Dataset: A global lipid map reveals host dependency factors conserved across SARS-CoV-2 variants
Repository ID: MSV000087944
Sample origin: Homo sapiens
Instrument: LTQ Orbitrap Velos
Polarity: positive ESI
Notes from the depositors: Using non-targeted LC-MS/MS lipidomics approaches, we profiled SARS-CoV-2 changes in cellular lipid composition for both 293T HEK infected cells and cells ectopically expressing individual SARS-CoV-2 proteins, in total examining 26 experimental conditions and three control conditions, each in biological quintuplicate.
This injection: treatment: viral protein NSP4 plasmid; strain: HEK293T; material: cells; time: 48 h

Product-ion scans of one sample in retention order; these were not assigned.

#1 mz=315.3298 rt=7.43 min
strong (>30%): 269.2559
medium (5-30%): 268.2840 270.2382

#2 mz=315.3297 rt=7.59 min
strong (>30%): 270.2715 315.3294
medium (5-30%): 269.2684

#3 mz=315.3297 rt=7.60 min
strong (>30%): 269.2747 270.2765
medium (5-30%): 268.2943

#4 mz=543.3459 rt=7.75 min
strong (>30%): 215.1291 283.2647 284.2678
medium (5-30%): 216.1319 453.2218
weak (<5%): 133.0861 314.3352 501.7497 530.7341

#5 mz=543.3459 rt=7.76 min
strong (>30%): 215.0573 283.2117
medium (5-30%): 216.1364 284.2061 328.2063 485.2879 525.3813
weak (<5%): 405.3127 436.9487 524.4010 535.0293

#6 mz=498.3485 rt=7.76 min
strong (>30%): 480.3792
medium (5-30%): 104.0711 184.0437 185.0621 186.0808 479.4516

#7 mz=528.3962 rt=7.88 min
strong (>30%): 104.1076 184.0745
medium (5-30%): 511.3942 528.3941

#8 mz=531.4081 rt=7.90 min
strong (>30%): 104.1076 184.0745
medium (5-30%): 105.1109 185.0781 186.0788 512.3951 531.4090

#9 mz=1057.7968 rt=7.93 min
strong (>30%): 104.1077 184.0746 529.4031
medium (5-30%): 511.3925 530.4062

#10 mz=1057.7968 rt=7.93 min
strong (>30%): 529.6948 632.6940
medium (5-30%): 511.4611 528.7205 543.4278

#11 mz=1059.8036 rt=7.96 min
strong (>30%): 104.1076 184.0744 529.4025 530.4058 531.4084
medium (5-30%): 105.1109 185.0782 186.0788 511.3916 512.3943 513.4003
weak (<5%): 492.3101

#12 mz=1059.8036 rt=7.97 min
strong (>30%): 529.3779 530.3770 531.3601
medium (5-30%): 511.3597 512.3859 513.3843 544.3835 632.4675 633.4666 634.4828
weak (<5%): 543.3870 545.4030 551.4637

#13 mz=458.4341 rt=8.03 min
strong (>30%): 102.1192 441.3464
medium (5-30%): 357.3955 440.5375

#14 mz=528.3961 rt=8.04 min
strong (>30%): 184.0258 510.3538
medium (5-30%): 511.3840

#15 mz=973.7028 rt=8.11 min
strong (>30%): 487.2698
medium (5-30%): 346.2520 469.3176
weak (<5%): 912.6619

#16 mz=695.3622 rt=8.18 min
strong (>30%): 613.4313 634.4284 635.5330 677.7690 678.5063
medium (5-30%): 232.1610 444.8426 465.3754 531.5663 550.3006 595.4343 610.4041 636.5145 652.6423

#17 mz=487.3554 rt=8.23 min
strong (>30%): 347.3391
medium (5-30%): 346.3354
weak (<5%): 316.3435

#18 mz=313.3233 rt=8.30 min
strong (>30%): 268.2654 313.3236

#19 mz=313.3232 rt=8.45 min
strong (>30%): 268.2653 313.3238

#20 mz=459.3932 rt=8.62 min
strong (>30%): 369.2405 442.3216
medium (5-30%): 159.1018 427.4220 440.3923 441.3589

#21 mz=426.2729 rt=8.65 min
strong (>30%): 226.1487 302.2068 303.1964
medium (5-30%): 105.0942 106.0499 225.1354 227.1496 301.2278 331.2776

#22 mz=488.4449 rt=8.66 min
strong (>30%): 369.2150 470.3490
medium (5-30%): 240.1948 347.3676 427.3374 469.4384 471.2507

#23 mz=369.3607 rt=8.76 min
strong (>30%): 128.0571 159.0336 280.1930 308.2713 309.3619 311.3234 327.2104 351.2816 352.2547
medium (5-30%): 135.0684 237.0667 286.8826 295.1966 310.3260

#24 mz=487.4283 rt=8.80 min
strong (>30%): 230.1712 240.1923
medium (5-30%): 248.1992 271.2189 346.3962 444.2711 469.3330

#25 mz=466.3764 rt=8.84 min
strong (>30%): 267.1043 449.3430
medium (5-30%): 117.0074 161.0153 249.0737 271.2312 315.1992 448.5192

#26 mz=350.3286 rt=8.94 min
strong (>30%): 171.0480 218.0981 333.3350
medium (5-30%): 143.1765 332.2776

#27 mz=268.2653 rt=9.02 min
strong (>30%): 250.2945
medium (5-30%): 100.0385 101.0870 112.1180 123.1633 130.1713 184.0876 186.9516 194.9576 202.2287 203.1812 212.2491 249.2757

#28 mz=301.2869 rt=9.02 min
strong (>30%): 240.2338 301.2868

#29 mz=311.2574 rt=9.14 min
strong (>30%): 268.2775
medium (5-30%): 282.2874 293.3584

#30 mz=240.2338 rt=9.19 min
strong (>30%): 194.2315 195.1981 199.0265 208.2599 223.2513
medium (5-30%): 107.0992 154.1511 170.1770 193.1191 222.2154

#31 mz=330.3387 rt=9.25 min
strong (>30%): 269.2568 312.3537
medium (5-30%): 88.1019 106.1046 268.3021 313.3288

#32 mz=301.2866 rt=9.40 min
strong (>30%): 240.2337
medium (5-30%): 301.2869

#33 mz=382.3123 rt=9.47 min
strong (>30%): 300.1886
medium (5-30%): 117.0086 133.1270 185.1643 255.2817 301.3204 309.3488 336.3367 363.3170 364.2907 365.3441
weak (<5%): 242.2841 323.3130 325.2999

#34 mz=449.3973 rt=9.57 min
strong (>30%): 367.2798 389.3737 431.5017
medium (5-30%): 86.0989 155.0383 181.1983 221.1482 235.2662 266.2604 317.3525 391.3377 396.4726 419.4249 440.8749

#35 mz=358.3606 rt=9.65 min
strong (>30%): 297.3517 339.3963 340.4165
medium (5-30%): 106.0228 115.0828 116.1373 130.0771 132.0685 145.1028 269.3052 298.3211
weak (<5%): 131.0788 146.0857

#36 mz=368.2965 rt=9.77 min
strong (>30%): 350.3481
medium (5-30%): 216.1857 217.2090 351.3937

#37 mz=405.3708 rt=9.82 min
strong (>30%): 195.1212 305.2614 322.9644 327.2166 345.1018 387.2980
medium (5-30%): 89.0434 133.1431 151.1266 177.1220 223.2714 255.1131 388.3067 396.8989

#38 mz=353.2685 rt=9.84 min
strong (>30%): 353.2684
weak (<5%): 100.9362 128.9538 140.0631 270.2941 281.2614 324.0132 335.2570

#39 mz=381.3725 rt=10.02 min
strong (>30%): 101.0910 136.0252 159.0228 311.0470 320.2944

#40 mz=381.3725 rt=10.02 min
strong (>30%): 364.4182
medium (5-30%): 345.4047 346.3567
weak (<5%): 299.3489 321.2887

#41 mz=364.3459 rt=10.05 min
strong (>30%): 272.2893 290.2830 346.3327
medium (5-30%): 253.2972 254.2833 271.3145 345.3473

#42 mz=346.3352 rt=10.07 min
strong (>30%): 254.3057 272.3093
medium (5-30%): 97.0707 121.0618 135.0821 253.2844 271.2876 290.2724
weak (<5%): 95.1010 98.0688 136.0688 149.1889 252.2849

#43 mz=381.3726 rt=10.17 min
strong (>30%): 91.0424 114.0982 151.0488 177.1963 178.8313 186.9911 189.9470 213.7560 238.8569 252.1750 279.8716 286.0844 321.6864 339.6609

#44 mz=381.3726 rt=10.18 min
strong (>30%): 363.2871 364.3534
medium (5-30%): 177.2018 213.1872 233.2018 256.2813 265.2659 289.2640 292.3569 309.3789 323.1919 345.3717 346.4055 372.2873

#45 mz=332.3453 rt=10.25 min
strong (>30%): 89.1064 91.1077 107.0865 128.9225 227.2190 246.9799 250.2628 271.2675 287.2906 314.2964 315.2503
medium (5-30%): 250.9818 286.3174 296.3054

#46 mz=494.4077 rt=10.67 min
strong (>30%): 267.0684 477.3345
medium (5-30%): 117.0074 161.0677 249.1033 299.2031 343.2860 476.6697

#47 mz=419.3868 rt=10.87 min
strong (>30%): 127.1027 148.8234 274.7629 285.3224 362.9067 401.4387
medium (5-30%): 85.1031 119.0676 191.2362 247.1643 257.2808 293.2474 361.0016 373.3519

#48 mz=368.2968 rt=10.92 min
strong (>30%): 350.2688
medium (5-30%): 144.0325 216.2294 217.1687 309.1830 326.3574 351.3105
weak (<5%): 332.2993 336.3689

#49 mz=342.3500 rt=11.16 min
strong (>30%): 283.3252 324.3011 325.2734
medium (5-30%): 97.1227 270.2377 281.2363 282.1032 296.1620 299.3522 300.3069

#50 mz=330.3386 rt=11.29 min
strong (>30%): 270.3111 312.3172
medium (5-30%): 106.0831 185.1855 249.0234 253.0026 254.9547 263.0547 269.2900 303.2555
weak (<5%): 173.8749 273.1680 285.2745

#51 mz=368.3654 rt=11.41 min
strong (>30%): 309.3046 324.3329
medium (5-30%): 269.2229 307.7998 324.9337 338.2884 350.3451 351.3701
weak (<5%): 257.2762 287.1228

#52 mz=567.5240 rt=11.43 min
strong (>30%): 240.1849 253.2337 271.2109
medium (5-30%): 367.3477 368.3481 549.4625
weak (<5%): 485.2928

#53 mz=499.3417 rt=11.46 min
strong (>30%): 295.2143 480.4142 481.4926
medium (5-30%): 169.1568 313.3550 333.4075 385.9685 395.2386 417.0126 439.3456 441.3562 442.1615 467.0788 476.8257

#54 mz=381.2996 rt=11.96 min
strong (>30%): 380.3521 381.3012
medium (5-30%): 381.3563
weak (<5%): 380.2398 380.2589 380.3116 381.1922 381.2063 381.2614

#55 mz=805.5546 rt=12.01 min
strong (>30%): 413.2421 414.2505 415.2605
weak (<5%): 787.4222

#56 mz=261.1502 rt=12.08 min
strong (>30%): 92.0138

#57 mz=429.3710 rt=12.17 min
strong (>30%): 341.1134 371.2363 411.4697
medium (5-30%): 231.2829 262.1106 271.2266 305.2531 318.8410 342.0403 345.1082 369.1616 370.2704 397.3665 410.3924

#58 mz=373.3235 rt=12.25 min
strong (>30%): 129.0521 130.0318 147.0611 243.1630 260.1927 261.1764 312.2657
medium (5-30%): 111.0608 131.0605 148.1382 242.1875 259.2174 313.3171 355.3570

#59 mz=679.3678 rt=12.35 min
strong (>30%): 661.5778 662.4987
medium (5-30%): 536.4821 619.6242 660.9124
weak (<5%): 597.0862 620.5696

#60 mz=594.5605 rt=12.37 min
strong (>30%): 493.3927
medium (5-30%): 475.3543 494.2934 536.4630 576.5577 585.3285 594.5530
weak (<5%): 577.4280

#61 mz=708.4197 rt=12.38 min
strong (>30%): 184.1979 397.0828 621.4217 623.3100 650.7701 690.5204 691.5743
medium (5-30%): 404.8877 409.4501 551.5057 586.5806 592.3851 625.1619 648.4016

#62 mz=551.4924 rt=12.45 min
strong (>30%): 293.2603
medium (5-30%): 92.9889 109.1016 128.9551 323.0432 332.2018 348.1883 365.8521 506.1901

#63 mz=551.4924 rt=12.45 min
strong (>30%): 493.3810
medium (5-30%): 475.4019 533.4906
weak (<5%): 492.2417 495.2692

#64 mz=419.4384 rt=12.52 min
strong (>30%): 419.4384
medium (5-30%): 419.2793
weak (<5%): 419.3332 419.3527 419.3984

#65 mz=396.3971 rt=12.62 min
strong (>30%): 135.0331 138.1487 144.1883 148.9498 203.9164 225.2662 252.3026 264.2600 307.0601 324.0293 338.3254 344.6704

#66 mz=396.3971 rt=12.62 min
strong (>30%): 336.1674 378.4476 379.4037
medium (5-30%): 123.0359 209.1064 271.2357 286.3397 309.1764 311.3492 314.6678 328.3189 330.2933 364.2794 387.7448

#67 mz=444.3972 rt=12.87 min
strong (>30%): 311.2215 426.4466 427.4165
medium (5-30%): 256.2863 297.2747 339.2970 342.3402 357.4372 363.1816 376.9733 384.6768 393.6985 401.0079 435.3831

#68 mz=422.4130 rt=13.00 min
strong (>30%): 364.2325 404.4595 405.4218
medium (5-30%): 143.0235 243.0415 258.1304 264.2131 270.2512 334.3246 337.3173 347.3311 348.3748 380.3410 412.8815

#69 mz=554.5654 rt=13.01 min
strong (>30%): 453.4847 536.4655
medium (5-30%): 240.2547 268.2263 287.2606 537.5139
weak (<5%): 494.4676

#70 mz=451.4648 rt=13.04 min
strong (>30%): 433.3483
medium (5-30%): 178.0750 325.3218 344.3623 348.7097 369.1693 383.2045 391.0629 393.1083 393.7527 406.7640 434.2601 435.5028 436.3281

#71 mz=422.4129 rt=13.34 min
strong (>30%): 182.2285 309.2770 341.2298 377.3399 404.4074 405.3318
medium (5-30%): 164.2043 230.2578 254.2635 306.1965 318.0469 362.2485 378.1325 390.4616

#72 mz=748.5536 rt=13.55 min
strong (>30%): 184.0626 476.4614 494.3873 504.3924 522.3596 731.6573
medium (5-30%): 730.6051
weak (<5%): 495.2504

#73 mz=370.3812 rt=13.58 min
strong (>30%): 112.1516 126.9558 168.9518 191.0745 206.1190 211.1606 243.9486 259.7903 274.2373 310.3094 352.3216

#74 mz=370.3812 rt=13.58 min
strong (>30%): 227.2097 352.3690 353.3203
medium (5-30%): 106.1429 118.1611 133.0865 278.9305 281.0780 292.3382 309.2819 327.2130 328.2895 334.3087
weak (<5%): 296.2483

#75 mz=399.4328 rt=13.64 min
strong (>30%): 199.0731 338.3415 339.3470
medium (5-30%): 141.1806 171.8580 190.8432 213.0548 239.9413 244.7328 319.1298 339.1654

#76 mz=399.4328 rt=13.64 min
strong (>30%): 255.1502 299.1483 339.4094
medium (5-30%): 181.0045 199.0955 312.6763 363.2469 381.3114 382.3282
weak (<5%): 128.9697 279.2004

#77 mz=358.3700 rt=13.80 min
strong (>30%): 268.3339 340.4016 358.3651
medium (5-30%): 88.0869 115.1167 145.1039 341.3561
weak (<5%): 214.1475

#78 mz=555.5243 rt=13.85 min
strong (>30%): 240.2339 297.2921 315.3025 497.4709
medium (5-30%): 115.1408 163.1172 253.2670 264.2710 284.2608 298.2778 324.0102 329.2824 343.0882 465.5040

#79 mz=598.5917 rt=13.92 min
strong (>30%): 497.4575
medium (5-30%): 313.3636 314.2782

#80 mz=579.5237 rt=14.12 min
strong (>30%): 503.5249 521.4526
medium (5-30%): 491.4196 497.2784 560.8598 561.5546 562.7189
weak (<5%): 463.5104 517.2828 534.4741

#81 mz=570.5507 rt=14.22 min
strong (>30%): 225.1390 272.2429 512.5284
medium (5-30%): 121.1123 123.0761 135.0899 151.1006 328.3328 553.3671
weak (<5%): 172.1973 268.2523 483.4531 511.5156

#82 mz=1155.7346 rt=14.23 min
strong (>30%): 290.0881 750.4847 866.1206 1037.5411 1070.7938 1097.6406 1113.4994 1138.9672
medium (5-30%): 729.6576 753.3865 927.7058 992.6171 1005.6232 1111.6370

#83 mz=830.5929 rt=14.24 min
strong (>30%): 571.6755 597.4319 623.6119 645.6763 743.5645 771.0091 771.7250 772.7399 787.5602 796.6529 812.9088
medium (5-30%): 282.9264 391.3670 570.7072

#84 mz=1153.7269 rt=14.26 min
strong (>30%): 265.3093 817.6381 862.5734 869.2413 885.6985 1008.3186 1068.5004 1071.9613 1080.6455 1093.4899 1095.6198 1110.9144 1119.1338 1123.7277

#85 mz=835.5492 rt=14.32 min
strong (>30%): 266.0051
medium (5-30%): 120.9668 168.0277 570.5505
weak (<5%): 592.5311

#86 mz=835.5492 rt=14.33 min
strong (>30%): 265.9603 570.5844
medium (5-30%): 592.6216 690.6099 737.6625

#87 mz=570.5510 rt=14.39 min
strong (>30%): 225.1593 272.2679
medium (5-30%): 135.0642 149.1402 207.2253 254.2401 328.3821 496.5759 512.5112 553.4160
weak (<5%): 121.1010 163.1353 552.4667

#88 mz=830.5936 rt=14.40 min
strong (>30%): 524.3571 570.5302 571.6484 645.6164 772.6946 812.7842
medium (5-30%): 208.0056 283.1429 409.1960 504.8917 696.1840 748.4424 770.9414 771.6268

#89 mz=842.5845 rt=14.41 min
strong (>30%): 463.3223 487.3268 505.3381 824.7056
medium (5-30%): 282.9744 462.7071 464.2571 481.3622 486.2568 571.4296 755.5059 756.9542 798.9372 825.5651

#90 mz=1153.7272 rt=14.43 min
strong (>30%): 633.5507 683.5255 820.7867 867.3739 915.8680 1013.3289 1017.9736 1050.3066 1093.9181 1109.4730 1121.0721 1135.5598 1136.8613
medium (5-30%): 1071.5970

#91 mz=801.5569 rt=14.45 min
strong (>30%): 184.0350 219.2766 741.5855 742.6312
medium (5-30%): 617.6895 618.6345 660.5825 727.8029 743.4957 771.4135 783.8715 784.6559
weak (<5%): 698.2142 740.4400
